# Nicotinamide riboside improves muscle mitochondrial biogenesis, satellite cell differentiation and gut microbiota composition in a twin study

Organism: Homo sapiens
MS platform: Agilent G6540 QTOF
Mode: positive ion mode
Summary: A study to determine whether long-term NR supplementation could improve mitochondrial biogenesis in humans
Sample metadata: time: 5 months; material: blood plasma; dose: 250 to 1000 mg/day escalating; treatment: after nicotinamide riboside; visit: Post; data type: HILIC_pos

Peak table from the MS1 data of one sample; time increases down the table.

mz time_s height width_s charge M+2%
828.809 290 9.2e2 12 - -
360.325 290 8.4e2 12 - -
1100.761 290 6.8e2 11 - -
1508.689 290 6.4e2 5 - -
239.150 290 6.4e2 4 - -
948.812 290 6.3e2 6 - -
1168.742 290 5.8e2 9 - -
1236.739 290 5.0e2 9 - -
336.310 290 5.0e2 5 - -
195.184 290 3.8e2 5 - -
255.098 291 1.6e3 4 - -
483.407 291 8.3e2 31 - -
896.794 291 7.9e2 10 - -
395.355 291 6.3e2 5 - -
123.055 291 4.9e2 4 - -
422.882 291 4.6e2 10 - -
1372.702 291 4.4e2 7 - -
880.824 291 4.4e2 6 - -
139.050 291 3.9e2 7 - -
744.853 291 3.8e2 9 - -
161.129 291 2.2e3 4 - -
1032.767 291 7.7e2 10 - -
1304.706 291 5.2e2 7 - -
1084.786 291 5.1e2 9 - -
266.224 291 5.1e2 8 - -
571.461 291 4.9e2 18 - -
339.343 291 4.6e2 4 - -
557.443 291 4.3e2 6 - -
162.128 291 3.8e2 4 - -
1016.793 291 3.7e2 4 - -
126.103 292 1.0e3 4 - -
760.821 292 9.8e2 11 - -
227.175 292 6.2e2 7 - -
168.123 292 5.3e2 6 - -
122.054 292 4.3e2 7 - -
245.134 292 4.2e2 4 - -
694.831 292 4.0e2 5 - -
601.947 293 8.6e2 3 - -
533.960 293 8.4e2 2 - -
350.327 293 7.9e2 7 - -
311.314 293 4.8e2 8 - -
309.224 293 4.8e2 12 - -
497.423 293 4.8e2 9 - -
941.886 293 4.5e2 2 - -
131.163 293 3.9e2 4 - -
329.997 293 1.8e3 3 - -
133.033 293 1.8e3 2 - -
194.023 293 1.6e3 3 - -
692.834 293 8.2e2 10 - -
465.971 293 8.0e2 3 - -
104.053 293 6.3e2 2 - -
333.300 293 5.9e2 10 - -
225.132 293 5.4e2 4 - -
805.915 293 5.2e2 2 - -
407.335 293 4.0e2 3 - -
396.358 293 3.9e2 4 - -
364.338 294 7.0e2 7 - -
439.386 294 5.7e2 4 - -
490.871 294 5.2e2 7 - -
114.055 294 4.6e2 5 - -
685.435 294 4.3e2 11 - -
144.102 295 1.8e3 4 - -
496.420 295 1.2e3 51 - -
226.160 295 1.0e3 4 - -
540.446 295 9.5e2 76 - -
105.953 295 8.9e2 14 - -
964.782 295 8.0e2 10 - -
658.509 295 5.6e2 12 - -
226.191 295 3.9e2 5 - -
223.218 295 3.8e2 5 - -
408.367 295 1.4e3 11 - -
624.845 295 1.1e3 9 - -
230.159 295 8.8e2 10 - -
676.866 295 4.5e2 11 - -
289.292 295 4.5e2 9 - -
557.446 295 3.9e2 11 - -
526.431 296 1.7e3 23 - -
310.310 296 1.2e3 18 - -
488.874 296 1.1e3 7 - -
634.872 296 1.0e3 5 - -
556.859 296 9.4e2 12 - -
364.342 296 7.9e2 7 - -
174.124 296 6.5e2 13 - -
707.487 296 6.0e2 11 - -
243.286 296 5.1e2 13 - -
316.321 296 4.9e2 5 - -
242.224 296 4.1e2 15 - -
954.752 296 4.0e2 8 - -
537.533 296 4.0e2 15 - -
90.935 296 3.9e2 11 - -
452.393 296 1.4e3 45 - -
540.888 296 8.4e2 12 - -
62.929 296 5.9e2 4 - -
256.178 296 5.2e2 7 - -
694.829 296 4.8e2 6 - -
558.860 296 4.7e2 7 - -
363.929 296 3.9e2 4 - -
350.326 297 1.3e3 13 1 -
208.134 297 4.9e2 16 - -
626.843 297 4.1e2 6 - -
250.178 298 8.9e2 12 - -
284.910 298 7.4e2 9 - -
422.351 298 3.9e2 6 - -
420.886 298 1.1e3 10 - -
488.869 298 1.0e3 6 - -
142.096 298 5.4e2 6 - -
413.265 299 1.4e3 12 1 -
352.897 299 1.0e3 9 - -
204.122 299 5.6e2 12 - -
363.312 299 4.4e2 4 - -
139.049 299 4.2e2 2 - -
391.340 299 4.1e2 6 - -
216.922 299 1.7e3 10 - -
512.414 299 1.2e3 52 - -
228.197 300 8.3e2 9 - -
308.292 300 4.7e2 14 - -
513.417 301 6.5e2 6 - -
141.067 301 4.7e2 7 - -
638.353 301 4.7e2 2 - -
482.405 302 2.2e3 116 - -
382.379 302 1.1e3 12 - -
377.326 302 7.7e2 9 - -
227.168 302 5.0e2 4 - -
919.000 302 4.6e2 2 - -
59.061 302 4.0e2 5 - -
259.005 302 2.2e3 4 - -
241.155 302 2.0e3 26 - -
381.026 302 1.6e3 2 - -
1163.044 302 1.2e3 2 - -
618.383 302 1.2e3 2 - -
1141.061 302 9.2e2 2 - -
1119.080 302 9.0e2 2 - -
326.991 302 7.6e2 5 - -
973.036 302 7.5e2 2 - -
586.045 302 7.0e2 2 - -
560.069 302 6.2e2 3 - -
128.081 302 4.0e2 11 - -
280.986 303 2.3e3 5 - -
470.997 303 9.2e2 4 - -
396.038 303 9.0e2 3 - -
370.058 303 8.4e2 2 - -
215.138 303 7.9e2 16 - -
156.113 303 7.4e2 14 - -
150.114 303 4.3e2 6 - -
234.981 304 1.2e3 5 - -
348.973 304 8.8e2 6 - -
322.283 304 5.7e2 13 - -
198.097 304 5.6e2 4 - -
295.212 304 5.1e2 9 - -
237.231 304 4.8e2 6 - -
409.371 304 4.6e2 9 - -
923.004 304 3.7e2 4 - -
239.149 304 9.7e2 9 - -
360.322 304 6.7e2 4 - -
600.466 304 6.6e2 16 - -
266.223 304 6.1e2 9 - -
663.453 304 6.1e2 13 - -
179.126 304 4.1e2 4 - -
109.076 304 4.0e2 8 - -
226.951 305 2.0e3 4 - -
284.295 305 1.2e3 19 - -
556.440 305 1.2e3 10 - -
158.067 305 1.0e3 7 - -
222.113 305 9.0e2 12 - -
122.054 305 6.2e2 8 - -
336.310 305 5.5e2 9 - -
284.909 305 5.1e2 4 - -
155.083 305 4.8e2 4 - -
308.291 306 6.7e2 6 - -
362.925 306 6.1e2 8 - -
406.331 306 6.0e2 5 - -
227.176 306 5.7e2 6 - -
180.050 306 2.2e3 5 - -
104.071 306 1.3e3 3 - -
145.075 306 3.9e2 10 - -
571.453 306 3.9e2 4 - -
55.054 307 1.0e3 2 - -
298.023 307 7.9e2 4 - -
131.081 307 5.5e2 5 - -
585.471 307 5.0e2 11 - -
359.124 307 1.3e3 5 - -
200.067 307 1.1e3 4 - -
386.122 307 7.7e2 4 - -
174.120 307 5.6e2 2 - -
316.321 307 5.4e2 16 - -
472.169 307 3.8e2 4 - -
297.079 308 2.0e3 2 - -
60.081 308 1.8e3 3 - -
103.039 308 1.1e3 4 - -
219.991 308 7.4e2 2 - -
501.198 308 5.8e2 4 - -
381.340 308 4.4e2 32 - -
228.021 309 1.7e3 3 - -
125.021 309 1.1e3 4 - -
217.993 309 1.1e3 4 - -
363.996 309 9.5e2 3 - -
284.910 309 6.4e2 9 - -
430.160 309 1.9e3 5 - -
154.026 309 1.7e3 3 - -
599.235 309 5.6e2 3 - -
225.130 309 5.0e2 16 - -
160.108 310 8.1e2 2 - -
210.160 310 5.8e2 15 - -
353.964 310 4.6e2 5 - -
242.220 310 3.9e2 10 - -
592.366 310 1.7e3 2 - -
251.183 310 8.0e2 16 - -
228.196 310 7.6e2 18 - -
707.485 310 4.4e2 5 - -
453.394 310 4.0e2 9 - -
439.381 311 9.7e2 29 - -
218.920 311 6.2e2 4 - -
336.313 311 6.2e2 10 - -
145.096 311 4.3e2 7 - -
173.079 312 1.1e3 15 - -
250.176 312 8.1e2 4 - -
339.344 312 7.1e2 21 - -
644.492 312 5.3e2 55 - -
59.060 312 4.9e2 6 - -
513.417 312 4.9e2 18 - -
585.472 312 4.8e2 9 - -
428.383 312 4.4e2 5 - -
382.379 312 8.3e2 12 - -
435.322 312 5.1e2 12 - -
213.196 312 3.8e2 7 - -
168.123 313 8.4e2 17 - -
82.945 313 7.4e2 23 - -
142.097 313 6.0e2 8 - -
212.146 313 7.9e2 32 - -
352.896 313 4.2e2 4 - -
208.136 314 6.0e2 8 - -
395.358 314 4.8e2 7 - -
213.144 314 4.6e2 6 - -
276.196 314 4.1e2 13 - -
196.123 314 4.1e2 4 - -
526.431 315 1.7e3 95 - -
250.178 315 9.2e2 14 - -
377.324 315 7.8e2 12 - -
333.297 315 4.9e2 14 - -
537.534 315 4.8e2 24 - -
205.067 315 2.3e3 2 - -
416.146 315 6.7e2 4 - -
266.219 315 5.2e2 7 - -
65.019 315 4.1e2 7 - -
265.114 315 3.8e2 7 - -
156.948 316 5.8e2 18 - -
541.449 316 4.1e2 38 - -
406.328 317 1.0e3 13 - -
386.121 317 7.5e2 5 - -
157.133 317 5.3e2 9 - -
584.472 317 7.1e2 27 - -
628.504 317 4.7e2 9 - -
360.121 318 6.3e2 4 - -
450.320 318 5.4e2 9 - -
367.145 318 4.5e2 2 - -
424.363 318 1.3e3 79 1 -
288.089 318 6.2e2 12 - -
208.132 318 6.1e2 24 - -
224.097 318 5.0e2 7 - -
615.486 318 4.9e2 13 - -
432.160 318 4.5e2 11 - -
429.057 319 3.9e2 4 - -
359.124 320 2.0e3 20 - -
119.049 320 1.2e3 5 - -
147.045 320 1.1e3 4 - -
599.235 320 8.9e2 5 1 -
432.119 320 6.2e2 3 - -
334.137 320 6.1e2 15 - -
528.195 320 5.0e2 9 - -
336.309 320 4.9e2 4 - -
212.174 320 4.5e2 8 - -
670.266 320 4.2e2 4 - -
123.044 320 2.0e3 4 - -
416.145 320 1.9e3 4 - -
364.339 320 9.2e2 23 - -
79.989 320 8.7e2 10 - -
569.379 320 5.9e2 9 - -
111.056 320 5.6e2 4 - -
450.316 320 5.4e2 6 - -
408.316 320 4.9e2 9 - -
210.161 320 4.6e2 11 - -
572.231 320 4.5e2 5 - -
157.170 320 4.1e2 6 - -
312.324 320 3.8e2 13 - -
224.093 321 6.6e2 9 - -
225.128 321 5.4e2 4 - -
390.104 321 4.9e2 3 - -
407.332 321 3.7e2 38 - -
501.198 321 2.2e3 20 - -
527.439 321 5.8e2 7 - -
141.068 321 5.7e2 9 - -
472.170 321 5.7e2 16 - -
457.159 321 5.2e2 8 - -
211.070 321 4.8e2 8 - -
362.329 321 4.4e2 9 - -
199.127 322 7.3e2 10 - -
330.097 322 6.3e2 13 - -
281.196 322 4.6e2 16 - -
446.135 322 4.4e2 14 - -
453.396 322 4.4e2 31 - -
90.935 322 4.1e2 8 - -
412.085 322 4.0e2 6 - -
276.143 323 2.1e3 4 - -
414.268 323 6.2e2 20 - -
265.025 323 5.3e2 8 - -
222.113 324 1.2e3 6 - -
431.162 324 1.0e3 18 - -
195.185 324 5.0e2 5 - -
679.510 324 4.3e2 6 - -
145.076 324 4.1e2 10 - -
578.317 324 4.0e2 4 - -
267.177 324 3.9e2 13 - -
358.307 324 6.5e2 12 - -
155.081 324 5.6e2 15 - -
167.012 324 5.0e2 9 - -
140.068 325 1.5e3 21 - -
193.143 325 8.6e2 6 - -
384.347 325 4.7e2 18 - -
89.059 325 3.9e2 10 - -
220.030 326 2.0e3 11 - -
199.130 326 8.4e2 4 - -
685.434 326 1.1e3 21 - -
224.094 326 6.5e2 6 - -
231.084 326 4.5e2 6 - -
316.323 326 4.2e2 6 - -
386.124 327 1.3e3 16 - -
376.302 327 9.7e2 16 - -
241.128 327 5.1e2 4 - -
394.163 327 5.0e2 13 - -
172.108 327 4.3e2 22 - -
237.169 328 6.9e2 11 - -
390.108 328 5.5e2 4 - -
190.107 328 5.4e2 5 - -
497.423 328 4.8e2 8 - -
559.513 328 3.8e2 4 - -
663.454 328 8.1e2 14 - -
163.060 328 8.1e2 12 - -
244.079 328 6.8e2 10 - -
289.074 328 5.8e2 5 - -
457.158 328 4.5e2 4 - -
80.948 329 1.7e3 14 - -
152.070 329 8.5e2 3 - -
145.098 329 6.9e2 15 - -
569.378 329 6.4e2 6 - -
206.061 329 6.2e2 10 - -
413.266 329 1.8e3 21 - -
195.075 329 1.1e3 3 - -
227.149 329 4.8e2 4 - -
181.092 329 4.7e2 2 - -
381.340 329 4.4e2 9 - -
65.018 329 3.8e2 7 - -
394.352 330 2.2e3 140 - -
295.208 330 6.0e2 5 - -
251.185 330 4.8e2 2 - -
189.084 330 4.7e2 7 - -
182.985 330 4.7e2 3 - -
429.053 330 3.9e2 13 - -
413.083 331 1.9e3 15 1 -
367.141 331 1.6e3 12 - -
407.075 331 7.6e2 5 - -
450.316 331 5.3e2 7 - -
105.073 331 5.2e2 7 - -
243.287 331 5.0e2 7 - -
146.081 331 4.8e2 9 - -
109.076 331 4.7e2 7 - -
226.189 331 4.0e2 11 - -
199.101 331 9.6e2 12 - -
322.284 331 5.4e2 23 - -
333.299 331 5.2e2 16 - -
266.173 332 1.2e3 4 - -
502.195 332 7.0e2 7 - -
161.092 332 6.2e2 4 - -
412.085 332 6.2e2 6 - -
390.104 332 5.7e2 9 - -
171.185 332 4.1e2 3 - -
275.007 332 3.8e2 6 - -
114.055 332 5.7e2 10 - -
251.182 332 5.4e2 3 - -
559.516 332 4.9e2 10 - -
210.160 332 4.3e2 9 - -
173.130 332 3.9e2 10 - -
145.983 333 4.9e2 8 - -
201.109 333 3.7e2 4 - -
114.065 334 5.7e2 9 - -
394.167 334 4.5e2 9 - -
143.081 334 2.2e3 2 - -
584.470 334 6.6e2 17 - -
502.201 334 6.3e2 9 - -
567.010 335 1.3e3 2 - -
231.084 335 5.8e2 6 - -
409.371 335 5.0e2 13 - -
378.327 335 4.9e2 5 - -
474.184 335 4.8e2 10 - -
251.036 335 2.0e3 2 - -
295.000 335 2.0e3 4 - -
545.028 335 1.6e3 2 - -
441.996 335 1.5e3 3 - -
839.019 335 1.3e3 2 - -
572.235 335 6.3e2 5 - -
143.048 335 6.0e2 3 - -
